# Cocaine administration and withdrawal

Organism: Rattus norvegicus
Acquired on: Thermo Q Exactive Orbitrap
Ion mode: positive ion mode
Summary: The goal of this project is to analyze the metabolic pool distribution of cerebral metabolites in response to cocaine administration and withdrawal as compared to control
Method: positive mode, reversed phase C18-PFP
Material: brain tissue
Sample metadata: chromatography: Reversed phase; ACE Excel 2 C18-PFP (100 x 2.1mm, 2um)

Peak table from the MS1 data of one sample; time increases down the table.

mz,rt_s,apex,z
561.7,91,3.3e4,-
86.3,92,1.0e5,-
375.1,92,9.5e4,1
192.0,92,6.9e4,-
549.6,92,2.7e4,1
257.2,92,5.0e4,1
397.2,92,3.1e4,-
383.0,92,2.6e4,-
553.5,93,7.2e4,-
415.5,93,6.2e4,-
299.9,93,4.7e4,-
541.2,93,4.4e4,-
255.9,93,3.6e4,-
205.1,93,3.3e4,-
249.0,93,2.8e4,-
146.2,93,7.3e4,-
405.5,93,5.6e4,-
540.1,93,4.6e4,-
568.5,93,3.4e4,-
95.1,93,3.3e4,-
467.3,94,3.9e4,-
221.1,94,3.7e4,-
253.0,94,9.0e4,1
468.0,94,6.3e4,-
316.9,94,6.1e4,1
281.2,94,3.1e4,1
236.2,94,2.7e4,-
340.2,94,1.1e5,1
140.1,94,7.7e4,-
572.6,94,5.0e4,1
284.0,94,4.5e4,-
429.8,94,4.0e4,-
252.3,94,3.5e4,-
271.2,95,6.8e4,1
127.2,95,5.8e4,-
237.1,95,6.2e4,-
239.2,96,1.2e5,1
243.3,96,5.4e4,-
485.4,96,3.9e4,1
398.5,96,3.8e4,-
